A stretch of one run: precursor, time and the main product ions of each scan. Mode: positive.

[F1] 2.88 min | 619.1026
{181.0511, 465}
{211.0979, 512}
{290.0177, 477}
{321.1364, 570}
{323.0200, 861}
{323.1237, 558}
{367.0935, 535}
{418.0353, 465}
{426.0891, 488}
{439.1433, 465}
{457.1389, 453}
{521.1189, 523}
{543.5790, 512}
{617.2141, 1000}

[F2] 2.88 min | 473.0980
{139.0425, 604}
{167.0685, 690}
{192.0853, 586}
{211.0718, 896}
{235.1422, 586}
{237.0962, 1000}
{251.1137, 741}
{265.9587, 810}
{324.1440, 776}
{332.1429, 586}
{413.2601, 707}
{429.2332, 638}
{470.2784, 707}
{471.2227, 690}

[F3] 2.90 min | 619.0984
{106.0158, 729}
{134.9711, 729}
{201.0461, 881}
{220.0791, 898}
{237.0073, 745}
{238.9659, 711}
{420.0639, 745}
{427.1412, 729}
{442.1342, 729}
{451.0495, 864}
{482.2282, 711}
{486.0112, 1000}
{505.1213, 762}
{530.1523, 931}

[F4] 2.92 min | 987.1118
{162.0347, 170}
{181.0564, 173}
{265.1154, 112}
{499.1812, 127}
{505.1317, 1000}
{505.2149, 124}
{506.1328, 373}
{599.2028, 112}
{606.2330, 124}
{637.1727, 129}
{717.2456, 124}
{901.9688, 140}
{929.9918, 112}
{943.9837, 114}

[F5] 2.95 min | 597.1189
{127.0389, 333}
{145.0710, 346}
{187.0793, 327}
{201.0600, 296}
{233.0806, 506}
{249.1150, 1000}
{267.1215, 296}
{311.0967, 302}
{353.1999, 383}
{357.1566, 309}
{417.1598, 333}
{421.1881, 315}
{435.1660, 315}
{522.0909, 315}

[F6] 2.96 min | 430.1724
{99.0485, 545}
{109.1488, 338}
{141.0369, 304}
{153.0612, 421}
{159.0670, 676}
{179.7947, 283}
{193.2038, 331}
{216.1250, 1000}
{217.1338, 379}
{284.2916, 400}
{379.4496, 304}
{383.1216, 310}
{393.0750, 304}
{428.1302, 393}

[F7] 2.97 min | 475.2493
{119.0495, 836}
{145.0519, 1000}
{152.1467, 721}
{173.0576, 754}
{205.0697, 737}
{211.0774, 737}
{212.0847, 737}
{279.1413, 754}
{414.0206, 705}
{423.1485, 754}
{430.9496, 705}
{433.1004, 737}
{437.0187, 672}
{473.2241, 721}

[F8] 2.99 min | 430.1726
{89.0505, 405}
{97.0727, 349}
{99.0490, 452}
{197.0816, 365}
{216.1261, 1000}
{265.0991, 349}
{285.2856, 421}
{295.1743, 365}
{304.1269, 445}
{311.9432, 397}
{382.2029, 452}
{412.1116, 365}
{428.2108, 413}
{428.2603, 540}

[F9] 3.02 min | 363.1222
{120.9831, 448}
{122.0388, 620}
{131.0581, 478}
{133.0741, 575}
{137.0641, 1000}
{157.0580, 425}
{163.0767, 597}
{195.1253, 403}
{203.1166, 358}
{225.1231, 388}
{289.0827, 366}
{295.1303, 567}
{302.9515, 448}
{325.1583, 410}

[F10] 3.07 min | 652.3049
{139.0729, 392}
{221.1400, 417}
{228.0587, 425}
{267.1541, 350}
{309.1987, 433}
{312.2033, 392}
{319.1686, 342}
{346.0152, 425}
{367.1655, 375}
{393.1871, 825}
{567.1804, 392}
{615.1831, 350}
{635.3785, 1000}
{636.3879, 467}

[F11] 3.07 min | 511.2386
{181.0479, 525}
{226.0946, 232}
{229.9891, 238}
{267.1020, 315}
{267.1583, 1000}
{268.1636, 309}
{272.1668, 304}
{285.2990, 232}
{328.0931, 276}
{358.9678, 276}
{418.1651, 254}
{421.1410, 238}
{428.9524, 249}
{476.2682, 249}

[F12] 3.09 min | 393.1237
{139.0352, 845}
{150.0332, 776}
{167.0553, 586}
{223.9600, 690}
{238.1202, 586}
{279.0711, 1000}
{297.0265, 965}
{301.0907, 707}
{319.0995, 690}
{332.1205, 810}
{341.0981, 810}
{355.1733, 638}
{365.9574, 827}
{391.3169, 638}

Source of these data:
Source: Homo sapiens
Instrument: maXis
This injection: material: skin swab; clinical group: healthy; extract: ethanol-water (1:1); method: electrospray ionization (positive), C18 reverse phase, maXis Impact
Dataset: 3D molecular analysis of skin surface -man -Woman. MS/MS Data
MassIVE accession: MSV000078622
